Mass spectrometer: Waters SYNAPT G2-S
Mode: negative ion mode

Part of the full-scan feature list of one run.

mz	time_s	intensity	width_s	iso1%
245.891	7	3.6e2	5	-
472.831	8	2.7e2	15	-
582.773	8	2.3e2	4	-
464.856	8	2.0e2	11	-
468.852	9	3.4e2	10	-
178.948	9	2.1e2	8	-
149.901	9	1.8e2	12	-
462.779	10	2.9e2	8	-
278.856	10	2.5e2	8	-
322.857	11	5.0e2	7	-
398.894	11	2.9e2	11	-
540.820	13	3.9e2	10	-
273.881	13	3.4e2	13	-
686.780	13	2.8e2	9	-
402.841	13	1.6e2	9	-
784.730	13	1.6e2	7	-
249.963	14	4.9e2	22	-
392.883	14	3.4e2	17	-
376.889	14	2.8e2	6	-
716.741	14	2.6e2	7	-
700.721	14	1.8e2	10	-
227.885	15	2.8e2	6	-
603.827	15	2.7e2	27	-
514.789	15	2.4e2	27	-
488.891	15	2.1e2	9	-
535.838	15	2.0e2	8	-
161.893	15	1.8e2	15	-
482.819	16	3.6e2	24	-
396.890	16	3.2e2	15	-
151.915	16	3.0e2	30	-
420.904	16	2.0e2	7	-
608.799	16	2.0e2	7	-
132.868	16	1.9e2	16	-
184.951	16	1.9e2	12	-
598.753	17	3.6e2	8	-
359.874	17	2.8e2	5	-
510.878	17	2.6e2	22	-
656.774	17	2.5e2	8	-
379.851	17	1.9e2	10	-
664.799	18	2.8e2	30	-
360.875	18	2.5e2	8	-
715.706	18	2.2e2	9	-
633.786	18	2.2e2	5	-
592.831	18	2.1e2	21	-
643.743	18	2.1e2	10	-
132.927	18	2.0e2	8	-
694.762	18	1.9e2	10	-
762.726	18	1.7e2	10	-
521.913	18	1.4e2	10	-
544.793	19	3.5e2	9	-
434.915	19	3.1e2	11	-
453.925	19	2.8e2	9	-
580.775	19	2.6e2	11	-
317.880	19	2.3e2	23	-
508.877	19	2.2e2	6	-
717.754	19	2.1e2	9	-
292.925	20	6.6e2	6	-
466.886	20	3.1e2	29	-
524.810	20	2.6e2	16	-
246.885	20	2.4e2	16	-
612.808	20	2.2e2	8	-
164.915	20	1.9e2	20	-
724.870	20	1.8e2	13	-
496.885	20	1.8e2	7	-
308.891	21	3.5e2	16	-
408.859	21	2.8e2	13	-
238.915	21	2.5e2	25	-
297.899	21	2.0e2	5	-
196.905	22	4.4e2	18	-
317.950	22	3.8e2	27	-
232.924	22	3.7e2	29	-
172.957	22	3.4e2	36	-
145.931	22	2.5e2	18	-
800.704	22	2.0e2	10	-
158.979	22	1.9e2	8	-
160.921	22	1.9e2	13	-
575.763	22	1.4e2	6	-
512.851	24	5.1e2	19	-
290.948	24	3.8e2	22	-
158.893	24	2.4e2	34	-
388.908	24	2.4e2	12	-
648.754	24	1.9e2	14	-
314.907	25	3.3e2	30	-
489.797	25	3.1e2	14	-
379.818	25	2.8e2	11	-
596.850	25	2.0e2	5	-
524.846	26	3.0e2	24	-
384.874	26	2.6e2	7	-
458.877	26	2.5e2	23	-
806.683	26	1.5e2	6	-
475.834	27	3.1e2	32	-
246.921	27	2.6e2	13	-
600.749	27	1.9e2	7	-
534.873	27	1.7e2	14	-
491.803	27	1.7e2	9	-
420.809	28	3.0e2	11	-
576.863	28	2.4e2	15	-
666.737	28	2.3e2	8	-
834.681	28	1.6e2	11	-
362.850	29	6.2e2	31	-
274.883	29	3.6e2	11	-
114.990	29	2.7e2	11	-
536.842	29	2.5e2	6	-
388.872	29	2.5e2	11	-
342.872	29	2.3e2	14	-
344.813	29	2.1e2	7	-
164.896	29	2.1e2	16	-
452.864	29	1.7e2	9	-
218.982	29	1.6e2	22	-
650.764	30	3.6e2	17	-
536.836	30	3.5e2	13	-
718.754	30	3.1e2	19	-
702.785	30	2.5e2	12	-
660.803	30	2.1e2	10	-
717.738	30	1.8e2	5	-
738.701	30	1.4e2	7	-
475.837	31	4.4e2	9	-
161.894	31	3.1e2	12	-
468.850	31	2.8e2	16	-
648.761	31	2.2e2	12	-
816.679	31	1.9e2	13	-
502.898	31	1.9e2	12	-
151.923	32	3.3e2	33	-
310.858	32	2.8e2	7	-
291.882	32	2.8e2	15	-
292.985	32	2.3e2	23	-
453.926	32	2.0e2	11	-
456.897	33	5.0e2	9	-
535.841	33	4.5e2	9	-
158.979	33	3.2e2	9	-
507.807	33	3.0e2	25	-
560.790	33	3.0e2	8	-
398.899	33	2.9e2	10	-
786.734	33	2.5e2	9	-
566.779	33	2.3e2	16	-
544.822	33	2.3e2	8	-
732.785	33	2.3e2	8	-
178.949	33	2.2e2	18	-
702.749	33	2.0e2	6	-
612.812	33	1.6e2	10	-
411.790	35	2.5e2	9	-
239.870	35	2.4e2	27	-
618.797	35	2.2e2	12	-
557.792	35	1.9e2	22	-
308.915	35	1.8e2	20	-
256.911	36	2.8e2	12	-
444.860	36	2.7e2	14	-
480.783	36	2.1e2	19	-
261.889	36	2.1e2	32	-
357.873	36	1.6e2	9	-
434.908	37	2.9e2	10	-
167.910	37	2.5e2	9	-
292.891	37	2.5e2	19	-
660.861	37	2.4e2	7	-
511.749	37	1.6e2	12	-
526.863	37	1.5e2	7	-
544.793	38	4.1e2	7	-
560.801	38	2.3e2	5	-
407.851	39	3.1e2	12	-
316.874	39	2.8e2	23	-
420.811	39	2.7e2	16	-
104.954	40	4.9e2	11	-
456.824	40	3.0e2	16	-
422.807	40	2.4e2	9	-
156.895	41	7.7e2	7	-
230.882	41	6.7e2	11	-
281.854	41	5.3e2	11	-
230.899	41	4.0e2	6	-
556.780	41	2.3e2	5	-
263.844	41	2.3e2	10	-
584.774	41	1.9e2	8	-
94.925	42	8.2e2	4	-
166.866	42	8.2e2	8	-
264.852	42	4.2e2	10	-
232.914	42	4.0e2	15	-
298.887	42	3.6e2	6	-
136.933	42	3.0e2	6	-
310.821	42	2.2e2	6	-
119.947	43	5.5e2	5	-
166.925	43	5.2e2	16	-
261.847	43	4.4e2	12	-
61.988	43	3.7e2	8	-
168.863	43	3.7e2	8	-
136.910	43	2.5e2	4	-
232.878	43	2.5e2	4	-
436.875	43	2.4e2	9	-
378.812	43	2.0e2	5	-
167.932	44	8.0e2	7	-
191.946	44	5.9e2	8	-
185.884	44	4.7e2	14	-
261.844	44	4.5e2	11	-
201.880	44	4.2e2	5	-
200.023	44	3.6e2	7	-
195.992	44	3.2e2	6	-
182.881	44	3.0e2	7	-
225.018	44	2.2e2	5	-
375.846	44	2.2e2	8	-
212.912	46	3.1e2	7	-
183.913	46	3.1e2	17	-
214.910	46	2.8e2	8	-
450.806	46	1.8e2	13	-
534.840	47	7.3e2	7	-
129.976	47	6.9e2	9	-
450.880	47	5.8e2	7	-
150.942	47	5.7e2	8	-
292.924	47	4.8e2	8	-
514.892	47	4.5e2	4	-
84.951	47	2.9e2	7	-
504.862	47	2.4e2	8	-
326.902	48	6.1e2	6	-
460.836	48	5.5e2	6	-
358.874	48	5.0e2	4	-
224.939	48	4.3e2	9	-
317.879	48	3.4e2	12	-
492.806	48	2.8e2	5	-
394.786	48	2.2e2	6	-
167.918	49	7.7e2	5	-
102.949	49	6.9e2	3	-
291.883	49	6.4e2	4	-
196.921	49	6.3e2	5	-
151.923	49	5.8e2	6	-
310.856	49	5.3e2	7	-
134.865	49	4.8e2	4	-
211.908	49	4.4e2	8	-
192.909	49	4.3e2	5	-
385.871	49	3.5e2	38	-
210.949	49	3.0e2	8	-
241.884	49	2.7e2	5	-
102.971	49	2.0e2	7	-
195.913	50	8.2e2	7	-
228.892	50	6.9e2	8	-
435.853	50	5.2e2	12	-
244.879	50	3.9e2	8	-
208.960	50	3.7e2	11	-
149.907	50	2.5e2	5	-
89.025	51	7.4e2	6	-
154.947	51	7.1e2	25	-
303.846	51	4.5e2	33	-
176.929	52	5.0e2	9	-
398.900	52	4.4e2	9	-
344.876	52	2.9e2	4	-
230.955	52	1.9e2	9	-
290.948	53	8.0e2	9	-
292.986	53	7.2e2	8	-
676.831	53	6.1e2	8	-
728.849	53	6.0e2	5	-
434.915	53	5.8e2	11	-
222.961	53	4.5e2	8	-
342.872	53	4.3e2	15	-
708.806	53	3.9e2	11	-
262.927	53	2.6e2	11	-
660.860	54	8.3e2	7	-
740.842	54	8.3e2	5	-
442.893	54	7.9e2	8	-
578.866	54	6.8e2	7	-
360.973	54	6.6e2	7	-
172.958	54	6.2e2	15	-
620.842	54	5.4e2	6	-
376.903	54	5.4e2	8	-
534.873	54	5.4e2	7	-
264.934	54	5.2e2	8	-
224.999	54	5.1e2	7	-
526.854	54	4.5e2	6	-
880.793	54	4.4e2	6	-
240.928	54	4.4e2	12	-
646.855	54	4.2e2	9	-
812.807	54	4.0e2	5	-
428.961	54	4.0e2	6	-
323.221	54	3.6e2	6	-
686.820	54	3.0e2	5	-
828.787	54	2.9e2	7	-
444.890	54	2.5e2	10	-
351.252	54	2.4e2	14	-
610.829	54	2.3e2	8	-
242.872	54	2.1e2	27	-
322.891	54	1.7e2	7	-
608.846	55	7.1e2	9	-
494.909	55	6.3e2	7	-
466.886	55	5.5e2	10	-
744.820	55	5.4e2	6	-
232.924	55	5.2e2	11	-
162.968	55	4.9e2	6	-
496.947	55	4.2e2	6	-
397.859	55	4.0e2	20	-
484.871	55	3.7e2	7	-
594.840	55	3.5e2	9	-
358.934	55	3.2e2	14	-
796.830	55	3.1e2	5	-
714.844	55	2.3e2	5	-
542.836	58	5.1e2	8	-
474.849	58	4.9e2	11	-
502.901	58	4.1e2	7	-
598.849	58	3.6e2	18	-
497.818	58	2.7e2	8	-
186.939	58	2.5e2	8	-
507.806	58	2.4e2	9	-
570.889	58	2.0e2	9	-
406.861	59	7.2e2	7	-
408.856	59	6.2e2	20	-
476.841	59	5.4e2	21	-
670.814	59	4.9e2	56	-
612.816	59	4.2e2	7	-
198.922	59	4.1e2	6	-
390.895	59	4.0e2	10	-
256.911	59	2.7e2	12	-
252.900	59	2.4e2	5	-
369.864	59	2.1e2	15	-
334.895	60	8.5e2	5	-
404.881	60	6.7e2	5	-
338.874	60	6.0e2	7	-
336.894	60	6.0e2	5	-
266.909	60	5.0e2	4	-
366.868	60	4.8e2	5	-
410.858	60	4.2e2	6	-
634.796	60	3.8e2	12	-
686.780	60	3.2e2	20	-
454.863	60	2.9e2	6	-
420.848	60	2.7e2	12	-
568.813	60	1.8e2	9	-
160.906	61	7.3e2	6	-
340.868	61	7.2e2	12	-
164.927	61	6.3e2	16	-
204.915	61	5.8e2	5	-
248.903	61	5.5e2	11	-
558.791	61	3.5e2	19	-
396.889	61	3.3e2	19	-
420.810	61	3.2e2	10	-
174.993	61	3.2e2	11	-
368.868	61	3.0e2	5	-
536.816	61	2.8e2	4	-
316.888	61	2.3e2	19	-
260.916	61	2.1e2	10	-
261.890	61	1.8e2	10	-
440.887	62	6.9e2	5	-
308.894	62	6.7e2	9	-
372.902	62	5.1e2	5	-
508.874	62	4.9e2	17	-
332.878	62	4.9e2	7	-
612.781	62	4.3e2	10	-
664.797	62	4.0e2	28	-
544.829	62	4.0e2	14	-
384.879	62	4.0e2	6	-
160.923	62	3.9e2	14	-
158.979	62	3.5e2	7	-
328.905	62	3.4e2	16	-
482.819	62	3.2e2	18	-
388.872	62	2.9e2	13	-
524.847	62	2.8e2	4	-
628.785	62	2.6e2	14	-
648.826	62	2.5e2	20	-
465.844	62	2.3e2	18	-
498.792	62	2.1e2	14	-
762.748	62	1.5e2	14	-
320.885	63	7.5e2	8	-
528.824	63	7.0e2	13	-
240.871	63	6.0e2	22	-
234.871	63	4.5e2	23	-
444.875	63	4.3e2	9	-
196.904	63	3.4e2	8	-
208.961	63	3.3e2	13	-
340.835	63	3.3e2	11	-
298.807	63	3.2e2	9	-
535.842	63	3.2e2	27	-
230.883	63	2.5e2	32	-
385.877	63	2.1e2	13	-
544.819	63	2.1e2	10	-
396.869	63	2.1e2	11	-
644.748	63	1.9e2	9	-
732.784	63	1.9e2	17	-
196.921	64	7.7e2	18	-
362.851	64	4.6e2	24	-
102.949	64	4.6e2	35	-
456.859	64	4.4e2	12	-
388.838	64	3.9e2	38	-
476.810	64	3.7e2	16	-
596.842	64	3.4e2	43	-
592.832	64	3.3e2	8	-
151.915	64	3.3e2	17	-
320.849	64	3.0e2	9	-
786.734	64	2.9e2	18	-
524.812	64	2.7e2	21	-
514.792	64	2.6e2	17	-
496.888	64	2.3e2	7	-
666.727	64	1.7e2	10	-
358.874	65	7.9e2	23	-
262.854	65	5.0e2	19	-
408.822	65	4.3e2	12	-
476.847	65	4.2e2	9	-
186.874	65	4.2e2	32	-
468.853	65	3.4e2	12	-
165.903	65	2.0e2	7	-
516.829	65	2.0e2	16	-
556.882	65	1.6e2	8	-
228.893	66	8.3e2	36	-
566.811	66	7.3e2	16	-
596.810	66	5.0e2	16	-
376.882	66	4.8e2	16	-
178.949	66	3.5e2	13	-
462.838	66	2.9e2	8	-
182.954	66	2.7e2	5	-
